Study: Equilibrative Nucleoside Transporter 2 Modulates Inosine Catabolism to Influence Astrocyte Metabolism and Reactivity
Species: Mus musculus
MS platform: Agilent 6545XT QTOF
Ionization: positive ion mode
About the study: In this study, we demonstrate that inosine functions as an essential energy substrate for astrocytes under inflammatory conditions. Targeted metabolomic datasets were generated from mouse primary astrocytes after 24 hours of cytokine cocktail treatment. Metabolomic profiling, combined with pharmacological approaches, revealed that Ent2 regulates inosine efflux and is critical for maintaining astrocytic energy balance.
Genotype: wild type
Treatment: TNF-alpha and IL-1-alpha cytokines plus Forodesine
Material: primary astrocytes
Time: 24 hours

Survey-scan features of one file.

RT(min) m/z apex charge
1.37 175.053 2.0e3 -
1.38 226.180 2.1e4 1
1.38 266.172 9.6e3 1
1.38 244.190 2.2e3 1
1.38 198.185 1.9e3 -
1.43 181.109 5.9e3 1
1.43 386.084 4.9e3 1
1.46 81.045 4.9e3 -
1.46 139.097 3.4e3 -
1.47 167.093 7.8e4 1
1.47 314.992 6.0e3 1
1.47 346.035 4.5e3 1
1.47 122.072 1.6e3 -
1.47 212.165 1.5e3 -
1.48 368.016 2.1e3 -
1.53 132.012 2.2e4 1
1.53 150.112 2.2e3 -
1.53 284.995 1.8e3 -
1.60 150.055 2.8e3 -
1.60 84.045 1.7e3 -
1.61 108.044 2.6e3 -
1.62 125.071 1.6e4 1
1.62 126.055 2.8e3 -
1.62 82.065 2.2e3 -
1.63 143.082 2.1e4 -
1.63 200.095 2.3e3 -
1.67 109.051 3.2e3 -
1.68 144.927 1.9e3 -
1.68 94.040 1.5e3 -
1.68 136.063 7.3e5 1
1.68 119.035 2.1e4 1
1.69 92.024 2.1e3 -
1.71 178.134 1.5e3 -
1.76 128.953 2.9e3 -
1.76 106.066 2.7e3 -
1.77 99.081 4.7e3 1
1.78 58.065 3.5e3 -
1.78 116.107 8.3e3 1
1.78 150.112 2.1e3 1
1.78 98.975 1.5e3 -
1.79 268.103 1.1e4 1
1.80 112.051 2.4e3 -
1.81 152.070 1.1e4 1
1.82 114.067 2.1e5 1
1.82 141.138 2.7e3 -
1.83 215.223 2.8e4 1
1.83 84.081 1.7e4 1
1.83 203.223 1.1e4 1
1.83 89.108 4.6e3 -
1.83 224.128 3.6e3 -
1.83 127.123 3.1e3 -
1.83 98.096 3.0e3 -
1.83 86.096 1.6e3 -
1.84 146.165 1.4e4 1
1.84 227.223 1.4e4 1
1.84 158.165 1.1e4 1
1.84 129.139 1.0e4 1
1.84 72.081 4.0e3 -
1.84 112.112 3.7e3 1
1.84 122.081 1.5e3 -
1.85 159.028 5.5e3 -
1.85 118.086 2.9e3 -
1.85 115.123 1.4e3 -
1.86 121.040 5.8e3 1
1.87 86.060 1.6e3 -
1.88 127.073 2.0e3 -
1.88 231.080 1.8e3 -
1.88 103.086 1.7e3 -
1.88 137.046 2.3e5 1
1.88 448.011 4.1e3 1
1.88 110.035 2.3e3 -
1.88 246.170 1.5e3 -
1.88 213.068 1.4e3 -
1.89 154.042 1.8e4 1
1.90 200.047 3.8e4 1
1.90 119.073 2.1e3 -
2.07 88.064 3.6e3 -
2.07 105.090 2.6e3 -
2.08 177.043 6.3e3 -
2.08 179.040 5.9e3 -
2.09 287.044 2.2e3 -
2.09 340.047 1.9e3 -
2.09 52.087 1.6e3 -
2.09 230.046 1.5e3 -
2.10 285.046 3.3e3 -
2.10 338.050 2.3e3 -
2.10 232.043 2.0e3 -
2.10 283.050 1.8e3 -
2.10 141.067 1.6e3 -
2.11 150.022 2.7e3 -
2.12 233.004 1.6e3 -
2.12 181.999 1.9e3 -
2.12 183.996 1.8e3 -
2.14 97.065 1.5e3 -
2.14 136.062 1.5e3 -
2.15 149.024 1.7e3 -
2.18 56.049 2.1e3 -
2.18 187.089 2.1e3 -
2.18 140.016 1.8e3 -
2.18 73.011 1.4e3 -
2.19 217.064 1.5e5 1
2.19 100.022 4.1e4 1
2.19 201.087 3.5e4 1
2.19 186.022 2.6e4 1
2.19 146.027 2.3e4 1
2.19 114.037 1.7e4 1
2.19 172.006 1.4e4 1
2.19 99.055 1.3e4 -
2.19 185.074 8.5e3 1
2.19 58.995 4.3e3 -
2.19 199.054 3.8e3 1
2.19 160.042 3.5e3 -
2.19 223.068 3.3e3 1
2.19 144.065 3.2e3 -
2.19 126.001 2.7e3 -
2.19 155.081 2.6e3 -
2.19 98.060 2.6e3 -
2.19 105.000 2.5e3 -
2.19 170.044 1.5e3 -
2.19 70.066 1.5e3 -
2.20 203.049 1.3e5 1
2.20 273.175 9.0e4 1
2.20 230.132 1.4e4 1
2.20 225.030 1.3e4 1
2.20 185.038 7.7e3 -
2.20 103.054 2.5e3 -
2.20 216.116 1.9e3 -
2.20 232.154 1.8e3 -
2.20 102.055 1.6e3 -
2.20 86.990 1.6e3 -
2.20 183.076 1.5e3 -
2.21 137.046 5.1e4 1
2.21 120.081 2.4e4 1
2.21 166.086 2.8e3 1
2.22 77.038 1.5e3 -
2.23 187.071 3.1e3 -
2.25 334.052 1.8e4 1
2.25 159.091 2.8e3 1
2.25 356.034 2.4e3 1
2.26 152.057 1.1e4 1
2.26 188.070 6.1e3 1
2.27 271.085 4.8e3 1
2.27 138.091 4.3e3 -
2.28 200.095 3.0e3 -
2.29 182.055 4.1e3 -
2.29 110.071 1.9e3 -
2.29 135.030 1.4e3 -
2.30 357.133 2.7e3 1
2.32 291.070 5.3e3 1
2.33 379.115 2.1e3 1
2.33 307.044 1.8e3 -
2.35 260.070 1.8e4 1
2.36 284.067 4.9e4 1
2.36 112.051 9.7e3 -
2.36 84.045 8.4e3 1
2.36 116.016 7.3e3 1
2.36 282.052 5.2e3 1
2.36 147.077 4.0e3 -
2.36 117.066 3.2e3 -
2.36 133.043 3.1e3 -
2.36 185.038 2.0e3 -
2.36 84.974 1.8e3 -
2.36 240.077 1.6e3 -
2.36 196.006 1.5e3 -
2.36 303.185 1.5e3 -
2.37 262.086 3.7e4 1
2.37 244.075 2.8e4 -
2.37 214.017 2.2e4 1
2.37 130.050 1.5e4 1
2.37 231.043 1.3e4 1
2.37 245.060 1.2e4 -
2.37 227.048 8.2e3 1
2.37 116.107 5.6e3 1
2.37 300.040 3.7e3 -
2.37 58.065 2.5e3 -
2.37 103.086 1.5e3 -
2.37 386.084 1.7e3 1
2.39 83.060 2.5e3 -
2.40 220.118 3.6e3 1
2.40 242.099 1.9e3 -
2.40 81.045 1.4e3 -
2.42 500.137 2.7e3 1
2.42 139.097 2.2e3 -
2.43 150.077 1.6e3 -
2.44 128.953 2.1e3 -
2.45 189.033 2.5e3 -
2.45 282.119 1.7e3 1
2.46 335.106 2.9e3 -
2.47 187.071 1.2e4 1
2.47 122.081 3.5e3 -
2.48 112.112 3.3e3 -
2.49 86.096 2.9e4 -
2.49 98.096 4.8e3 -
2.49 127.123 4.2e3 -
2.49 260.006 3.5e3 1
2.49 181.005 3.4e3 -
2.49 134.060 2.8e3 -
2.49 129.011 1.9e3 -
2.50 216.042 9.9e4 1
2.50 170.037 9.3e4 1
